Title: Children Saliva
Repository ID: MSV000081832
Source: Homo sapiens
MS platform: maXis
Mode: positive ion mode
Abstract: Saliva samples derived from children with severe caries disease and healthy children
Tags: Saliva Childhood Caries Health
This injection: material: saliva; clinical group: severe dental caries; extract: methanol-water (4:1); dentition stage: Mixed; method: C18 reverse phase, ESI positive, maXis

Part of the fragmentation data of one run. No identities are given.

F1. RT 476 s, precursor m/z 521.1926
productMz = [116.983, 135.115, 175.131, 207.025, 223.060, 247.012, 262.021, 273.183, 279.103, 279.196, 281.983, 301.232, 305.996, 307.007, 316.948, 330.970, 334.989, 335.058, 336.954, 351.960, 353.952, 355.170, 363.364, 381.344, 401.247, 407.316, 429.301, 446.431, 467.296, 467.390, 485.474, 518.278, 519.309, 519.346, 519.482, 521.189]
rel = [4, 3, 6, 6, 4, 4, 6, 4, 4, 4, 5, 3, 4, 3, 4, 5, 17, 4, 4, 3, 12, 3, 4, 4, 3, 4, 4, 5, 3, 3, 3, 3, 17, 13, 5, 100]

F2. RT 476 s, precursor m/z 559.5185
productMz = [102.983, 120.998, 123.116, 124.121, 169.197, 171.006, 183.175, 203.173, 211.028, 220.174, 275.995, 290.247, 299.268, 350.956, 357.352, 375.355, 379.206, 418.385, 420.384, 421.397, 422.402, 423.409, 435.173, 441.435, 458.418, 468.435, 486.429, 487.430, 488.450, 489.450, 499.209, 503.268, 542.390, 545.388, 557.404, 559.520]
rel = [1, 1, 10, 2, 1, 1, 2, 1, 1, 1, 1, 1, 1, 2, 1, 1, 1, 1, 8, 1, 2, 1, 1, 2, 1, 1, 24, 7, 5, 3, 3, 1, 1, 1, 1, 100]

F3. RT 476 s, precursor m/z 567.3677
productMz = [97.101, 100.026, 111.117, 122.993, 170.163, 195.009, 207.095, 212.053, 241.075, 249.222, 254.984, 255.100, 275.161, 277.176, 278.179, 279.186, 280.192, 298.927, 311.305, 313.197, 318.216, 327.159, 328.167, 329.163, 331.010, 341.089, 363.197, 366.273, 381.192, 455.313, 547.391, 564.415, 564.558, 564.609, 565.588, 567.369]
rel = [3, 3, 2, 3, 2, 2, 2, 3, 3, 3, 2, 2, 5, 81, 18, 3, 4, 2, 3, 3, 2, 45, 7, 3, 2, 2, 4, 3, 2, 2, 2, 2, 4, 3, 2, 100]

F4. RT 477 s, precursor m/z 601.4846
productMz = [87.049, 101.074, 120.997, 125.091, 164.985, 179.000, 179.995, 194.996, 197.016, 198.013, 198.984, 210.993, 214.006, 214.984, 228.997, 247.026, 254.007, 267.092, 269.088, 281.066, 281.102, 283.086, 285.113, 299.226, 307.101, 315.267, 381.222, 385.198, 386.200, 417.270, 435.276, 558.227, 598.567, 599.388, 599.443, 601.490]
rel = [4, 5, 6, 4, 7, 40, 5, 9, 5, 7, 4, 12, 8, 7, 7, 4, 5, 6, 4, 5, 9, 5, 4, 4, 5, 5, 4, 4, 4, 5, 6, 4, 5, 4, 9, 100]

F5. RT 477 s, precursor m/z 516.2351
productMz = [95.051, 99.122, 109.104, 113.071, 125.963, 187.027, 188.024, 195.138, 196.141, 211.179, 225.158, 240.104, 249.117, 276.131, 304.008, 305.003, 313.277, 329.163, 331.017, 345.168, 347.151, 350.235, 352.143, 355.146, 363.218, 387.201, 413.270, 461.290, 472.197, 472.289, 473.274, 474.212, 498.746, 499.223, 513.361, 513.395]
rel = [21, 25, 22, 19, 18, 22, 29, 100, 17, 21, 22, 20, 16, 17, 25, 24, 19, 23, 32, 16, 23, 20, 17, 16, 24, 30, 16, 19, 18, 19, 19, 17, 24, 18, 29, 23]

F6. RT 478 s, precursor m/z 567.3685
productMz = [81.071, 97.102, 109.100, 149.099, 165.027, 167.182, 193.013, 194.018, 211.032, 211.094, 221.150, 222.882, 238.036, 257.215, 271.120, 275.169, 277.176, 278.185, 279.193, 313.172, 327.116, 327.157, 328.162, 329.175, 362.250, 379.224, 380.225, 381.216, 389.339, 399.194, 401.253, 425.354, 442.131, 507.340, 565.477, 567.369]
rel = [6, 6, 7, 7, 5, 5, 6, 6, 5, 7, 6, 6, 5, 7, 6, 6, 79, 8, 30, 10, 5, 16, 15, 24, 6, 15, 13, 9, 6, 6, 6, 5, 6, 5, 6, 100]

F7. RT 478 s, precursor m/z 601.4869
productMz = [97.102, 105.000, 113.130, 155.016, 164.985, 165.989, 166.978, 179.001, 180.980, 184.069, 192.982, 194.994, 197.005, 198.991, 199.984, 210.984, 213.001, 214.006, 228.997, 230.981, 264.096, 268.994, 281.104, 281.150, 283.076, 352.210, 365.183, 446.801, 471.742, 509.093, 564.091, 565.058, 583.491, 598.507, 599.453, 601.481]
rel = [5, 6, 5, 5, 14, 6, 5, 25, 31, 8, 5, 17, 10, 15, 6, 9, 11, 7, 10, 10, 8, 5, 7, 7, 9, 5, 6, 6, 5, 5, 5, 8, 5, 7, 30, 100]

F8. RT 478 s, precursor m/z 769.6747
productMz = [83.060, 164.996, 176.992, 179.002, 180.982, 181.977, 194.993, 195.052, 197.003, 198.989, 206.136, 210.988, 213.009, 214.991, 229.000, 230.004, 239.132, 239.238, 249.082, 252.018, 297.108, 319.223, 323.099, 363.174, 435.293, 436.326, 437.275, 441.304, 444.310, 449.287, 521.354, 526.312, 603.480, 604.484, 709.478, 769.670]
rel = [5, 5, 4, 36, 8, 5, 11, 3, 6, 7, 3, 8, 4, 7, 4, 4, 3, 4, 4, 7, 3, 3, 3, 3, 9, 4, 4, 4, 3, 6, 3, 3, 4, 5, 3, 100]

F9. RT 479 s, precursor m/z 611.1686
productMz = [207.029, 223.064, 225.044, 225.062, 241.074, 250.962, 266.997, 268.003, 268.999, 281.048, 283.036, 285.010, 286.008, 299.063, 341.019, 343.015, 355.070, 356.069, 356.142, 357.067, 358.073, 359.027, 361.030, 371.101, 372.101, 373.096, 374.081, 374.110, 429.085, 430.090, 445.120, 446.122, 447.119, 609.331, 609.396, 609.531]
rel = [5, 30, 6, 4, 4, 6, 30, 7, 4, 15, 4, 20, 6, 17, 5, 6, 70, 24, 3, 14, 3, 11, 4, 100, 30, 18, 3, 3, 7, 9, 15, 7, 7, 4, 4, 4]

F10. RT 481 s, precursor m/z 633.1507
productMz = [118.084, 120.090, 193.122, 199.057, 261.021, 265.009, 266.999, 267.271, 271.012, 281.267, 282.050, 282.114, 297.083, 299.051, 340.152, 347.108, 355.073, 357.060, 358.072, 371.093, 371.111, 374.094, 390.042, 422.283, 429.314, 432.249, 447.108, 455.310, 494.399, 506.734, 515.320, 533.322, 535.437, 559.487, 612.022, 633.149]
rel = [4, 3, 4, 4, 4, 4, 3, 4, 3, 4, 9, 5, 4, 4, 3, 5, 5, 4, 6, 4, 4, 6, 3, 3, 3, 4, 3, 3, 4, 4, 4, 3, 3, 4, 4, 100]

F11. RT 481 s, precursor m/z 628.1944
productMz = [113.072, 113.100, 207.033, 223.061, 224.068, 225.041, 229.967, 267.003, 281.052, 282.056, 285.006, 286.005, 287.010, 292.071, 297.082, 299.055, 329.182, 355.071, 356.074, 357.066, 359.029, 360.030, 371.101, 372.100, 373.098, 384.197, 406.240, 421.888, 429.108, 429.293, 445.124, 447.121, 459.256, 516.325, 593.166, 628.189]
rel = [53, 8, 16, 38, 14, 17, 8, 12, 21, 19, 11, 18, 10, 7, 25, 20, 14, 44, 23, 22, 14, 6, 100, 31, 31, 7, 8, 6, 16, 7, 9, 8, 6, 13, 11, 8]

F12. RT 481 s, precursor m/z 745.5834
productMz = [184.076, 224.990, 225.988, 238.971, 239.003, 240.006, 240.985, 241.977, 252.983, 254.999, 255.995, 256.979, 257.020, 270.995, 309.082, 310.070, 325.075, 326.081, 340.064, 340.087, 341.117, 393.174, 394.179, 407.193, 409.164, 411.184, 509.299, 537.308, 538.315, 562.363, 663.473, 677.472, 677.504, 678.495, 679.483, 745.581]
rel = [18, 55, 8, 15, 66, 9, 27, 8, 7, 28, 16, 18, 15, 11, 19, 14, 13, 9, 7, 7, 10, 23, 8, 10, 10, 14, 8, 15, 7, 7, 8, 19, 11, 15, 7, 100]

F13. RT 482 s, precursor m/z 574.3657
productMz = [111.082, 112.986, 123.116, 196.133, 197.039, 223.093, 254.998, 291.078, 329.168, 332.106, 342.286, 347.098, 347.140, 348.151, 355.256, 403.144, 403.203, 404.206, 416.375, 425.127, 429.299, 434.397, 459.264, 460.271, 461.726, 500.442, 515.331, 516.334, 517.328, 530.441, 533.386, 533.853, 537.313, 571.381, 571.520, 572.517]
rel = [4, 3, 17, 3, 7, 3, 3, 35, 3, 3, 3, 3, 33, 6, 3, 4, 43, 14, 3, 4, 3, 5, 36, 13, 3, 6, 100, 17, 5, 6, 5, 3, 47, 4, 15, 12]

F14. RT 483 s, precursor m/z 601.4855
productMz = [103.074, 143.069, 164.988, 179.002, 180.002, 180.983, 181.002, 181.978, 194.997, 196.977, 197.011, 198.012, 210.992, 213.008, 216.986, 220.030, 229.003, 249.074, 281.105, 283.330, 299.089, 312.172, 352.290, 370.926, 403.047, 449.288, 464.661, 516.336, 517.522, 543.172, 565.485, 582.490, 583.509, 599.450, 599.561, 601.485]
rel = [3, 3, 6, 39, 12, 4, 3, 3, 11, 7, 15, 5, 10, 9, 7, 4, 12, 3, 11, 4, 3, 4, 3, 3, 3, 3, 3, 3, 3, 3, 3, 3, 3, 9, 6, 100]

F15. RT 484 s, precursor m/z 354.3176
productMz = [93.036, 96.091, 97.047, 99.060, 111.117, 116.109, 150.137, 181.183, 190.165, 225.038, 231.226, 249.184, 255.204, 256.209, 258.191, 259.108, 261.150, 295.268, 310.342, 312.331, 313.292, 329.316, 331.301, 332.305, 336.304, 337.093, 352.363, 354.320]
rel = [21, 17, 24, 38, 16, 17, 18, 18, 15, 13, 16, 30, 14, 10, 11, 15, 8, 4, 7, 8, 25, 7, 68, 24, 15, 14, 16, 100]

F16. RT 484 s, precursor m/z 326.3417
productMz = [85.063, 85.100, 97.098, 103.075, 110.107, 111.083, 111.118, 113.059, 135.120, 143.102, 145.117, 159.137, 167.142, 173.154, 178.171, 194.940, 215.203, 221.141, 223.249, 249.256, 256.265, 257.264, 265.249, 267.268, 268.272, 285.280, 286.283, 289.295, 297.220, 303.293, 310.254, 324.139, 324.270, 324.320, 326.341]
rel = [3, 6, 4, 2, 4, 2, 4, 2, 6, 3, 2, 4, 3, 3, 2, 3, 2, 3, 4, 3, 5, 3, 3, 36, 10, 100, 20, 3, 2, 3, 3, 3, 2, 5, 47]

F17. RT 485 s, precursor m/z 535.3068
productMz = [104.997, 111.116, 120.997, 152.150, 181.109, 189.053, 194.994, 203.070, 218.126, 225.045, 229.003, 231.104, 246.122, 248.026, 251.041, 252.057, 271.107, 287.144, 289.182, 291.082, 312.171, 313.180, 313.198, 314.169, 379.210, 403.204, 420.242, 426.163, 471.791, 516.325, 516.396, 532.328, 533.271, 533.340, 533.384, 535.309]
rel = [4, 7, 6, 4, 4, 4, 4, 5, 6, 4, 5, 4, 17, 4, 4, 4, 4, 4, 5, 7, 23, 4, 5, 5, 4, 6, 4, 4, 4, 4, 4, 5, 4, 15, 19, 100]

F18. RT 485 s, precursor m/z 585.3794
productMz = [97.103, 113.071, 117.089, 123.079, 165.050, 184.071, 197.110, 224.984, 225.200, 231.122, 256.071, 277.179, 283.141, 284.163, 286.183, 295.187, 298.021, 312.175, 313.185, 323.291, 329.175, 345.171, 367.246, 383.186, 385.970, 403.213, 413.221, 454.242, 489.054, 545.283, 549.426, 573.418, 582.418, 583.241, 583.363, 585.380]
rel = [4, 3, 3, 3, 8, 3, 3, 3, 3, 3, 3, 2, 3, 3, 2, 2, 3, 8, 7, 3, 4, 5, 3, 5, 3, 2, 3, 3, 3, 3, 4, 3, 3, 3, 65, 100]

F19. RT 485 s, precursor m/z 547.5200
productMz = [83.049, 123.118, 127.112, 131.975, 149.130, 158.991, 183.173, 184.173, 193.012, 251.095, 271.173, 289.195, 292.090, 339.092, 345.209, 361.206, 363.218, 364.204, 408.393, 415.195, 418.013, 419.225, 446.442, 456.417, 458.226, 472.411, 473.413, 474.432, 475.437, 484.247, 527.374, 529.390, 531.314, 545.389, 545.498, 547.521]
rel = [3, 12, 3, 2, 2, 3, 18, 3, 2, 3, 2, 2, 2, 3, 4, 2, 5, 2, 3, 3, 2, 2, 3, 5, 2, 11, 9, 16, 8, 5, 4, 3, 4, 9, 19, 100]

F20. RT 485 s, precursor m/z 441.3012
productMz = [100.075, 123.114, 141.088, 163.149, 184.165, 199.092, 205.115, 205.163, 208.017, 211.179, 227.170, 271.151, 329.176, 331.179, 333.261, 341.311, 353.387, 355.283, 365.267, 366.261, 381.274, 399.319, 401.333, 405.410, 407.429, 417.241, 418.329, 422.337, 424.652, 425.347, 438.337, 439.280, 439.310, 439.351, 439.423, 441.301]
rel = [7, 7, 9, 4, 8, 6, 7, 5, 7, 8, 10, 5, 12, 9, 5, 7, 5, 5, 7, 6, 8, 8, 5, 4, 4, 6, 7, 5, 2, 5, 9, 7, 19, 17, 10, 100]

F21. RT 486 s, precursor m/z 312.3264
productMz = [113.089, 117.090, 135.116, 143.073, 149.134, 153.163, 173.089, 254.268, 261.146, 275.161, 293.232, 310.312, 312.330]
rel = [13, 8, 7, 14, 7, 14, 10, 14, 12, 9, 8, 11, 100]

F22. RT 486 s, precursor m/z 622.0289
productMz = [81.032, 128.878, 158.082, 166.100, 175.039, 183.103, 191.103, 193.054, 204.968, 213.087, 249.931, 269.937, 291.941, 322.206, 325.277, 334.941, 349.263, 351.949, 351.970, 354.112, 365.350, 383.298, 393.971, 438.153, 455.977, 457.987, 476.000, 513.437, 540.006, 558.012, 574.436, 579.438, 619.317, 619.465, 620.432, 622.031]
rel = [5, 4, 4, 3, 5, 4, 4, 5, 3, 4, 3, 5, 5, 3, 4, 5, 3, 4, 4, 4, 3, 3, 10, 3, 4, 5, 4, 4, 5, 3, 4, 3, 5, 13, 4, 100]

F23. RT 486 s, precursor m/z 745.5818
productMz = [184.071, 185.080, 224.988, 225.987, 226.987, 238.967, 239.003, 240.003, 240.982, 252.980, 254.959, 254.999, 256.977, 257.981, 270.999, 309.081, 325.076, 327.089, 339.095, 340.090, 341.079, 341.114, 342.107, 393.183, 409.171, 410.173, 411.184, 425.196, 493.267, 495.273, 496.281, 507.284, 510.295, 577.358, 677.492, 745.581]
rel = [32, 10, 100, 16, 20, 26, 63, 18, 29, 9, 11, 32, 25, 9, 11, 43, 29, 18, 17, 9, 9, 18, 11, 14, 13, 11, 18, 14, 14, 10, 10, 9, 12, 11, 12, 71]

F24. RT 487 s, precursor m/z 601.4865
productMz = [101.091, 164.983, 165.010, 176.988, 179.001, 180.005, 180.979, 194.996, 195.999, 196.973, 197.011, 198.993, 201.026, 210.990, 211.989, 213.007, 213.055, 214.984, 228.999, 232.038, 252.015, 267.088, 282.099, 301.101, 347.216, 375.203, 417.275, 423.305, 436.800, 451.280, 499.256, 598.570, 599.359, 599.448, 599.549, 601.485]
rel = [3, 15, 3, 4, 22, 4, 8, 24, 7, 4, 7, 5, 3, 6, 5, 10, 3, 7, 8, 3, 3, 9, 4, 3, 3, 3, 3, 3, 4, 3, 3, 12, 4, 3, 5, 100]

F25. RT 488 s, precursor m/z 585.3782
productMz = [123.120, 162.010, 171.010, 184.075, 189.065, 225.161, 290.087, 317.285, 319.316, 334.135, 343.153, 354.059, 374.106, 385.196, 401.172, 415.170, 417.378, 423.328, 425.366, 437.316, 443.311, 485.296, 505.342, 514.470, 528.465, 545.961, 552.409, 566.076, 566.417, 569.278, 570.453, 582.408, 583.368, 583.460, 583.525, 585.382]
rel = [4, 3, 3, 5, 2, 3, 3, 3, 2, 2, 2, 3, 3, 2, 3, 2, 2, 3, 2, 2, 2, 6, 3, 4, 2, 2, 2, 2, 2, 3, 3, 2, 26, 4, 2, 100]

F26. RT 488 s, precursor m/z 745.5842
productMz = [184.074, 224.989, 225.991, 226.984, 227.989, 238.966, 239.004, 240.007, 240.982, 241.982, 254.963, 254.997, 256.000, 257.007, 257.976, 309.084, 323.100, 327.095, 339.098, 341.104, 342.112, 393.178, 409.176, 411.186, 425.207, 477.270, 493.267, 509.293, 579.366, 591.360, 593.384, 663.472, 677.484, 678.478, 679.473, 745.583]
rel = [13, 63, 9, 9, 9, 13, 66, 15, 27, 13, 16, 30, 9, 18, 9, 22, 11, 10, 10, 9, 15, 15, 9, 15, 12, 9, 16, 11, 9, 10, 14, 12, 19, 10, 9, 100]

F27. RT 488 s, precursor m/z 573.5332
productMz = [80.948, 95.082, 123.116, 140.070, 169.106, 182.158, 205.123, 207.137, 212.240, 231.080, 234.229, 307.199, 361.155, 386.365, 387.355, 413.334, 434.391, 436.414, 437.445, 472.141, 482.431, 498.438, 499.431, 500.445, 501.452, 502.237, 515.330, 529.397, 530.406, 530.494, 555.356, 570.372, 571.352, 571.409, 571.525, 573.534]
rel = [5, 4, 17, 3, 4, 3, 4, 4, 3, 3, 3, 3, 3, 4, 3, 4, 5, 3, 4, 4, 3, 8, 3, 19, 5, 4, 4, 4, 3, 4, 5, 3, 6, 14, 14, 100]

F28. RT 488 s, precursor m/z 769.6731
productMz = [164.983, 179.004, 180.004, 180.980, 195.000, 195.049, 195.996, 197.012, 197.974, 198.991, 210.989, 211.996, 213.006, 215.004, 227.023, 228.999, 230.002, 237.992, 244.047, 251.080, 265.092, 267.082, 281.106, 362.172, 387.066, 417.263, 425.288, 430.349, 435.276, 436.303, 451.267, 455.349, 517.426, 604.492, 747.543, 769.676]
rel = [5, 13, 5, 11, 8, 2, 6, 5, 3, 4, 3, 3, 6, 3, 2, 9, 4, 3, 2, 2, 3, 4, 4, 2, 2, 4, 3, 2, 7, 3, 3, 3, 2, 6, 2, 100]

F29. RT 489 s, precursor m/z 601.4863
productMz = [114.016, 123.115, 130.096, 164.985, 165.983, 179.001, 180.002, 180.979, 181.982, 194.995, 196.980, 197.005, 198.989, 200.016, 203.009, 210.989, 213.008, 215.988, 219.993, 224.170, 229.002, 229.142, 267.090, 281.110, 283.076, 283.104, 297.099, 322.129, 329.170, 361.154, 398.306, 473.360, 583.541, 599.473, 599.562, 601.487]
rel = [4, 4, 4, 11, 4, 26, 7, 12, 6, 19, 7, 12, 5, 4, 4, 12, 16, 6, 5, 5, 16, 4, 11, 6, 5, 5, 5, 4, 4, 6, 4, 4, 4, 4, 12, 100]

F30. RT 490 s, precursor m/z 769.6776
productMz = [164.983, 179.002, 180.988, 194.999, 195.996, 196.988, 197.012, 197.047, 198.011, 198.991, 210.992, 211.031, 211.992, 213.007, 214.992, 228.998, 231.003, 240.020, 248.012, 249.083, 249.126, 252.110, 267.084, 269.087, 281.103, 283.086, 284.107, 297.099, 298.104, 417.265, 431.270, 435.278, 451.281, 521.365, 554.270, 769.675]
rel = [8, 23, 2, 20, 2, 3, 7, 2, 2, 3, 4, 2, 2, 5, 3, 10, 3, 2, 2, 2, 2, 2, 2, 3, 3, 2, 2, 3, 3, 2, 2, 11, 2, 2, 2, 100]

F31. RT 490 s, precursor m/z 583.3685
productMz = [87.055, 97.104, 103.073, 111.070, 119.050, 165.099, 185.119, 213.020, 237.986, 240.110, 281.214, 289.213, 303.189, 331.206, 339.081, 340.919, 343.154, 360.953, 379.224, 393.286, 401.190, 401.240, 408.356, 449.303, 472.228, 482.245, 496.257, 514.459, 545.412, 547.418, 549.418, 549.453, 567.450, 580.545, 581.385, 583.361]
rel = [7, 7, 7, 7, 9, 9, 6, 9, 8, 10, 7, 10, 6, 7, 9, 7, 9, 6, 5, 6, 17, 5, 7, 6, 5, 9, 7, 7, 6, 11, 12, 10, 6, 6, 14, 100]

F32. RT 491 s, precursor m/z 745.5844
productMz = [184.071, 224.986, 226.985, 238.968, 239.006, 239.966, 240.003, 240.987, 241.985, 254.963, 255.001, 256.976, 309.084, 323.100, 325.075, 327.088, 328.091, 339.096, 340.088, 393.183, 395.171, 407.197, 409.182, 410.175, 425.194, 495.280, 509.298, 510.306, 561.366, 576.366, 579.365, 593.394, 663.463, 664.465, 677.494, 745.582]
rel = [8, 44, 9, 10, 45, 7, 15, 15, 8, 10, 22, 14, 19, 11, 14, 12, 6, 7, 8, 8, 6, 12, 8, 8, 7, 11, 6, 6, 6, 6, 12, 6, 12, 6, 23, 100]

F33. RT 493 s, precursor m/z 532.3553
productMz = [249.066, 250.071, 289.093, 305.128, 306.132, 345.165, 346.173, 361.193, 362.196, 363.198, 401.225, 402.225, 417.256, 418.257, 457.282, 458.293, 473.317, 474.322, 475.324, 495.300, 513.345, 514.358, 515.360]
rel = [22, 3, 2, 26, 6, 3, 3, 67, 16, 2, 5, 2, 32, 11, 7, 2, 100, 25, 2, 12, 7, 3, 2]

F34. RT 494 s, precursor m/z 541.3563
productMz = [94.064, 115.973, 120.063, 154.094, 225.040, 234.195, 249.076, 259.123, 262.956, 282.263, 285.147, 287.144, 289.172, 301.147, 305.129, 343.194, 362.197, 366.353, 393.301, 418.261, 473.318, 474.338, 475.322, 496.303, 497.314, 499.315, 505.419, 507.404, 511.402, 512.277, 517.212, 523.351, 538.564, 538.616, 539.342, 541.362]
rel = [28, 20, 21, 24, 25, 27, 17, 25, 16, 17, 20, 17, 19, 20, 22, 17, 19, 35, 21, 35, 58, 34, 21, 22, 100, 29, 24, 25, 20, 19, 18, 18, 40, 16, 23, 94]

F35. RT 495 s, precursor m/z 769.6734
productMz = [164.981, 165.982, 166.982, 176.993, 179.000, 179.999, 180.983, 181.995, 194.996, 195.995, 197.012, 198.985, 210.991, 211.988, 213.007, 214.978, 229.001, 231.018, 232.009, 236.024, 269.089, 299.100, 301.095, 347.200, 417.271, 433.296, 435.277, 437.281, 449.301, 553.343, 598.369, 602.488, 603.490, 604.480, 650.089, 769.674]
rel = [5, 3, 4, 1, 24, 2, 6, 2, 8, 4, 11, 2, 5, 2, 8, 2, 5, 2, 2, 2, 2, 2, 2, 1, 2, 2, 5, 3, 3, 2, 1, 2, 3, 2, 2, 100]

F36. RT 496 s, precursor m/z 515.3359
productMz = [85.101, 102.985, 127.145, 149.133, 164.083, 178.094, 181.055, 188.156, 195.108, 195.138, 208.214, 235.050, 243.058, 249.070, 251.048, 291.113, 292.115, 347.177, 349.162, 401.334, 403.241, 404.248, 424.233, 443.250, 459.304, 460.298, 469.328, 470.337, 471.358, 473.321, 495.429, 499.377, 513.314, 513.366, 515.333]
rel = [1, 1, 1, 1, 1, 1, 1, 1, 1, 2, 1, 8, 1, 1, 1, 16, 1, 32, 2, 1, 15, 1, 1, 1, 37, 1, 3, 1, 1, 1, 1, 2, 2, 3, 100]

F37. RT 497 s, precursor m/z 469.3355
productMz = [101.060, 105.003, 111.117, 117.052, 120.994, 121.999, 122.993, 125.130, 127.106, 150.037, 151.022, 153.092, 155.053, 165.131, 167.007, 167.171, 169.193, 175.115, 180.155, 191.025, 194.129, 195.142, 211.116, 212.116, 213.146, 228.124, 241.142, 274.271, 277.107, 289.180, 289.242, 334.010, 353.732, 379.281, 466.437, 469.333]
rel = [16, 14, 32, 13, 71, 16, 12, 10, 17, 21, 14, 10, 17, 29, 12, 22, 17, 10, 10, 16, 10, 13, 28, 30, 13, 14, 16, 12, 20, 36, 13, 11, 14, 12, 15, 100]

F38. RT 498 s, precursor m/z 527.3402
productMz = [101.069, 102.091, 117.092, 120.980, 147.115, 151.144, 195.102, 197.148, 204.187, 227.162, 255.156, 257.206, 323.182, 353.282, 358.265, 387.253, 418.219, 431.279, 443.217, 443.425, 445.342, 460.364, 467.336, 470.304, 473.276, 481.271, 482.300, 483.295, 484.309, 493.419, 494.759, 495.273, 507.432, 508.405, 525.178, 525.484]
rel = [52, 29, 23, 35, 29, 33, 25, 32, 35, 29, 30, 29, 26, 26, 39, 35, 30, 22, 24, 32, 23, 25, 22, 30, 23, 27, 28, 100, 38, 21, 22, 23, 33, 39, 22, 30]

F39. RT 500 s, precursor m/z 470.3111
productMz = [93.075, 109.099, 120.054, 120.079, 121.101, 136.077, 137.135, 146.107, 151.025, 152.155, 165.159, 167.019, 181.091, 183.052, 186.058, 191.142, 195.108, 195.140, 204.051, 236.108, 239.109, 255.154, 266.145, 318.046, 332.208, 335.124, 391.342, 393.237, 394.275, 417.250, 423.346, 450.297, 451.300, 467.371, 468.408, 470.311]
rel = [4, 3, 3, 3, 4, 4, 3, 4, 4, 3, 3, 7, 3, 3, 3, 3, 4, 11, 3, 3, 3, 5, 3, 3, 3, 3, 3, 3, 4, 3, 6, 6, 3, 3, 100, 76]

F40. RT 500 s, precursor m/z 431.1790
productMz = [374.108, 385.096, 399.116, 400.117, 401.132, 402.130, 415.147, 416.151, 417.157, 429.340, 431.179]
rel = [1, 1, 4, 1, 3, 1, 23, 10, 1, 1, 100]
